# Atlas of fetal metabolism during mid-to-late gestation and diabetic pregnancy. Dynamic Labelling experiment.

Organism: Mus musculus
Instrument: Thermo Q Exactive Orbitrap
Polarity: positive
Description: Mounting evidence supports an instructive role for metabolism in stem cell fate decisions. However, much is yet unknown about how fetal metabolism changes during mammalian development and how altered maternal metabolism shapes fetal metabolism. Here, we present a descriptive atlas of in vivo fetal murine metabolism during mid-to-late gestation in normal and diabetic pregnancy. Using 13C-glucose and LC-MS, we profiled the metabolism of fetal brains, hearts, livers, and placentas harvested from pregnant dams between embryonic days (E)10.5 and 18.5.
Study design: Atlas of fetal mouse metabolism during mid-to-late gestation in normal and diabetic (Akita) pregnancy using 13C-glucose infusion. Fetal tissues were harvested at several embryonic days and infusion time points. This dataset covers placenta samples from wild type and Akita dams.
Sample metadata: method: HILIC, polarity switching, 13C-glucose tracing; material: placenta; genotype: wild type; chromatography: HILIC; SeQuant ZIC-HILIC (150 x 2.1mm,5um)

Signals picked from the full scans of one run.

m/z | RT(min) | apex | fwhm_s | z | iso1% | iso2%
275.913 | 16.49 | 3.2e3 | 35 | - | - | -
608.774 | 16.49 | 3.2e3 | 24 | - | - | -
404.824 | 16.49 | 3.2e3 | 21 | - | - | -
96.045 | 16.49 | 2.8e3 | 59 | - | - | -
290.917 | 16.49 | 2.6e3 | 17 | - | - | -
95.061 | 16.55 | 7.7e4 | 93 | - | - | -
424.863 | 16.55 | 7.5e3 | 86 | - | - | -
128.948 | 16.55 | 4.9e3 | 55 | - | - | -
286.928 | 16.55 | 4.0e3 | 120 | - | - | -
348.842 | 16.55 | 3.7e3 | 25 | - | - | -
296.918 | 16.55 | 3.5e3 | 42 | - | - | -
210.185 | 16.55 | 2.6e3 | 24 | - | - | -
446.845 | 16.61 | 1.6e4 | 76 | - | - | -
226.904 | 16.61 | 1.3e4 | 86 | - | - | -
402.881 | 16.61 | 7.6e3 | 107 | - | - | -
486.837 | 16.61 | 7.3e3 | 76 | - | - | -
566.785 | 16.61 | 3.5e3 | 113 | - | - | -
168.946 | 16.66 | 6.9e4 | 134 | - | - | -
212.081 | 16.66 | 1.1e4 | 38 | - | - | -
332.868 | 16.66 | 6.0e3 | 38 | - | - | -
292.875 | 16.66 | 4.1e3 | 28 | - | - | -
594.773 | 16.66 | 3.5e3 | 38 | - | - | -
113.096 | 16.66 | 2.8e3 | 45 | - | - | -
251.000 | 16.66 | 2.7e3 | 24 | - | - | -
340.881 | 16.73 | 5.0e4 | 86 | - | - | -
380.873 | 16.73 | 2.7e4 | 86 | - | - | -
164.930 | 16.73 | 2.3e4 | 178 | - | - | -
186.912 | 16.73 | 1.6e4 | 131 | - | - | -
208.939 | 16.73 | 8.0e3 | 97 | - | - | -
126.055 | 16.73 | 4.7e3 | 76 | - | - | -
423.960 | 16.73 | 4.3e3 | 107 | - | - | -
140.070 | 16.73 | 4.2e3 | 408 | - | - | -
172.169 | 16.73 | 3.2e3 | 21 | - | - | -
486.863 | 16.73 | 2.4e3 | 24 | - | - | -
318.899 | 16.78 | 1.0e4 | 76 | - | - | -
266.896 | 16.78 | 6.4e3 | 79 | - | - | -
382.845 | 16.78 | 6.3e3 | 198 | - | - | -
488.809 | 16.78 | 5.6e3 | 127 | - | - | -
262.912 | 16.78 | 3.8e3 | 96 | - | - | -
252.928 | 16.78 | 3.5e3 | 83 | - | - | -
592.800 | 16.78 | 3.0e3 | 21 | - | - | -
124.051 | 16.78 | 2.9e3 | 42 | - | - | -
202.933 | 16.84 | 8.7e3 | 131 | - | - | -
552.809 | 16.84 | 7.1e3 | 66 | - | - | -
265.918 | 16.84 | 4.1e3 | 117 | - | - | -
467.986 | 16.84 | 3.4e3 | 68 | - | - | -
530.826 | 16.84 | 3.3e3 | 35 | - | - | -
277.179 | 16.84 | 2.8e3 | 48 | - | - | -
362.022 | 16.90 | 8.2e3 | 134 | - | - | -
317.996 | 16.90 | 7.5e3 | 131 | - | - | -
388.851 | 16.90 | 5.3e3 | 124 | - | - | -
550.810 | 16.90 | 4.8e3 | 117 | - | - | -
206.943 | 16.90 | 4.5e3 | 117 | - | - | -
162.953 | 16.90 | 4.0e3 | 131 | - | - | -
206.089 | 16.90 | 3.5e3 | 55 | - | - | -
288.896 | 16.90 | 3.0e3 | 65 | - | - | -
256.263 | 16.90 | 2.8e3 | 28 | - | - | -
135.076 | 16.90 | 2.6e3 | 79 | - | - | -
149.096 | 16.90 | 2.3e3 | 21 | - | - | -
180.964 | 16.95 | 2.1e4 | 278 | - | - | -
472.834 | 16.95 | 3.9e3 | 17 | - | - | -
110.071 | 16.95 | 3.7e3 | 172 | - | - | -
79.024 | 16.95 | 3.6e3 | 41 | - | - | -
528.801 | 16.95 | 3.0e3 | 76 | - | - | -
136.087 | 16.95 | 2.7e3 | 59 | - | - | -
322.878 | 17.01 | 8.4e3 | 151 | - | - | -
112.116 | 17.01 | 6.2e3 | 123 | - | - | -
128.958 | 17.01 | 6.1e3 | 62 | - | - | -
156.110 | 17.01 | 3.4e3 | 188 | - | - | -
185.940 | 17.01 | 3.4e3 | 17 | - | - | -
120.024 | 17.07 | 4.4e4 | 73 | - | - | -
252.025 | 17.07 | 1.5e4 | 191 | - | - | -
181.939 | 17.07 | 7.8e3 | 65 | - | - | -
357.989 | 17.07 | 6.8e3 | 127 | - | - | -
466.827 | 17.07 | 6.1e3 | 188 | - | - | -
280.863 | 17.07 | 4.2e3 | 41 | - | - | -
402.015 | 17.07 | 4.1e3 | 83 | - | - | -
220.896 | 17.07 | 3.1e3 | 41 | - | - | -
224.127 | 17.07 | 2.9e3 | 62 | - | - | -
212.081 | 17.13 | 1.2e4 | 99 | - | - | -
296.051 | 17.13 | 1.2e4 | 194 | - | - | -
370.232 | 17.13 | 4.2e3 | 381 | - | - | -
243.936 | 17.13 | 3.6e3 | 157 | - | - | -
212.061 | 17.13 | 3.4e3 | 45 | - | - | -
200.128 | 17.13 | 2.7e3 | 48 | - | - | -
255.068 | 17.13 | 2.6e3 | 34 | - | - | -
87.044 | 17.13 | 2.3e3 | 34 | - | - | -
138.091 | 17.18 | 2.4e3 | 14 | - | - | -
400.856 | 17.24 | 1.4e4 | 214 | - | - | -
422.838 | 17.24 | 6.5e3 | 144 | - | - | -
112.108 | 17.24 | 6.3e3 | 254 | - | - | -
212.127 | 17.24 | 4.4e3 | 44 | - | - | -
482.802 | 17.24 | 3.8e3 | 134 | - | - | -
152.070 | 17.24 | 2.7e3 | 20 | - | - | -
126.103 | 17.24 | 2.1e3 | 38 | - | - | -
142.948 | 17.30 | 1.2e4 | 258 | - | - | -
212.115 | 17.30 | 3.7e3 | 62 | - | - | -
172.169 | 17.30 | 3.2e3 | 24 | - | - | -
426.839 | 17.30 | 2.8e3 | 31 | - | - | -
112.109 | 17.36 | 5.3e3 | 65 | - | - | -
344.889 | 17.36 | 5.1e3 | 83 | - | - | -
528.827 | 17.36 | 4.2e3 | 110 | - | - | -
242.907 | 17.36 | 4.0e3 | 161 | - | - | -
156.138 | 17.36 | 3.6e3 | 251 | - | - | -
478.833 | 17.36 | 2.9e3 | 17 | - | - | -
88.022 | 17.36 | 2.7e3 | 41 | - | - | -
87.056 | 17.36 | 2.1e3 | 41 | - | - | -
99.044 | 17.41 | 3.1e3 | 116 | - | - | -
284.920 | 17.47 | 5.6e3 | 268 | - | - | -
146.117 | 17.47 | 3.3e3 | 127 | - | - | -
272.914 | 17.47 | 2.5e3 | 83 | - | - | -
326.880 | 17.52 | 4.1e3 | 194 | - | - | -
262.143 | 17.52 | 2.7e3 | 58 | - | - | -
444.845 | 17.58 | 8.9e3 | 251 | - | - | -
198.123 | 17.58 | 5.0e3 | 432 | - | - | -
212.074 | 17.58 | 4.7e3 | 58 | - | - | -
126.055 | 17.58 | 4.3e3 | 86 | - | - | -
256.263 | 17.58 | 2.9e3 | 41 | - | - | -
96.089 | 17.58 | 2.7e3 | 27 | - | - | -
130.123 | 17.58 | 2.0e3 | 24 | - | - | -
212.033 | 17.64 | 3.2e4 | 351 | - | - | -
366.870 | 17.64 | 6.1e3 | 191 | - | - | -
200.164 | 17.64 | 2.9e3 | 96 | - | - | -
264.889 | 17.64 | 2.3e3 | 20 | - | - | -
314.178 | 17.69 | 3.6e3 | 86 | - | - | -
171.100 | 17.69 | 3.3e3 | 51 | - | - | -
138.091 | 17.69 | 3.2e3 | 41 | - | - | -
186.149 | 17.69 | 2.6e3 | 21 | - | - | -
322.866 | 17.69 | 2.5e3 | 14 | - | - | -
266.914 | 17.75 | 1.2e4 | 198 | - | - | -
215.076 | 17.75 | 5.6e3 | 271 | - | - | -
244.190 | 17.75 | 2.3e3 | 34 | - | - | -
240.930 | 17.81 | 9.0e3 | 261 | - | - | -
229.199 | 17.81 | 2.6e3 | 44 | - | - | -
262.900 | 17.81 | 2.4e3 | 31 | - | - | -
108.045 | 17.87 | 3.1e3 | 31 | - | - | -
152.107 | 17.87 | 2.9e3 | 21 | - | - | -
72.081 | 17.93 | 4.6e4 | 75 | - | - | -
220.925 | 17.93 | 5.9e3 | 193 | - | - | -
544.804 | 17.93 | 5.1e3 | 258 | - | - | -
164.920 | 17.93 | 4.8e3 | 174 | - | - | -
404.858 | 17.93 | 4.4e3 | 227 | - | - | -
83.086 | 17.93 | 2.9e3 | 168 | - | - | -
316.187 | 17.98 | 1.1e4 | 244 | - | - | -
460.822 | 17.98 | 9.6e3 | 257 | - | - | -
462.856 | 17.98 | 3.6e3 | 160 | - | - | -
191.164 | 17.98 | 2.5e3 | 75 | - | - | -
298.959 | 17.98 | 2.4e3 | 21 | - | - | -
212.115 | 18.04 | 4.0e3 | 17 | - | - | -
222.946 | 18.04 | 3.1e3 | 27 | - | - | -
362.897 | 18.10 | 1.5e4 | 274 | - | - | -
87.044 | 18.10 | 2.9e3 | 65 | - | - | -
143.070 | 18.10 | 2.8e3 | 75 | - | - | -
300.897 | 18.15 | 1.6e4 | 271 | - | - | -
128.958 | 18.15 | 3.8e3 | 45 | - | - | -
126.055 | 18.15 | 3.8e3 | 72 | - | - | -
240.943 | 18.15 | 3.4e3 | 86 | - | - | -
209.060 | 18.15 | 3.2e3 | 174 | - | - | -
149.096 | 18.15 | 2.6e3 | 27 | - | - | -
212.111 | 18.21 | 7.4e3 | 215 | - | - | -
484.838 | 18.21 | 3.5e3 | 75 | - | - | -
203.107 | 18.21 | 3.2e3 | 110 | - | - | -
99.081 | 18.21 | 2.9e3 | 58 | - | - | -
322.910 | 18.21 | 2.8e3 | 31 | - | - | -
422.863 | 18.27 | 1.5e4 | 340 | - | - | -
204.123 | 18.27 | 4.8e3 | 411 | - | - | -
188.128 | 18.27 | 3.5e3 | 99 | - | - | -
774.775 | 18.27 | 2.8e3 | 65 | - | - | -
300.909 | 18.27 | 2.4e3 | 24 | - | - | -
240.918 | 18.32 | 4.7e3 | 221 | - | - | -
344.890 | 18.38 | 4.6e3 | 31 | - | - | -
138.066 | 18.38 | 2.7e3 | 27 | - | - | -
482.846 | 18.38 | 2.7e3 | 105 | - | - | -
271.143 | 18.44 | 5.9e3 | 38 | - | - | -
140.959 | 18.44 | 5.1e3 | 331 | - | - | -
224.127 | 18.44 | 3.0e3 | 78 | - | - | -
160.967 | 18.44 | 3.0e3 | 34 | - | - | -
154.122 | 18.50 | 4.0e3 | 265 | - | - | -
379.873 | 18.50 | 3.9e3 | 216 | - | - | -
140.107 | 18.50 | 2.9e3 | 14 | - | - | -
165.091 | 18.50 | 2.7e3 | 38 | - | - | -
212.062 | 18.55 | 4.1e3 | 44 | - | - | -
166.086 | 18.55 | 4.0e3 | 332 | - | - | -
171.101 | 18.55 | 3.6e3 | 68 | - | - | -
212.128 | 18.55 | 3.4e3 | 41 | - | - | -
152.107 | 18.55 | 2.9e3 | 21 | - | - | -
149.132 | 18.55 | 2.9e3 | 24 | - | - | -
186.149 | 18.55 | 2.8e3 | 41 | - | - | -
278.202 | 18.55 | 2.5e3 | 27 | - | - | -
112.116 | 18.61 | 5.4e3 | 47 | - | - | -
314.178 | 18.61 | 3.5e3 | 95 | - | - | -
476.837 | 18.67 | 2.9e3 | 34 | - | - | -
354.209 | 18.72 | 3.4e3 | 374 | - | - | -
300.884 | 18.78 | 4.7e3 | 264 | - | - | -
128.082 | 18.78 | 4.5e3 | 613 | - | - | -
542.814 | 18.78 | 4.4e3 | 230 | - | - | -
110.097 | 18.84 | 3.1e3 | 44 | - | - | -
210.185 | 18.84 | 2.9e3 | 24 | - | - | -
212.075 | 18.90 | 5.1e3 | 68 | - | - | -
189.173 | 18.90 | 4.7e3 | 67 | - | - | -
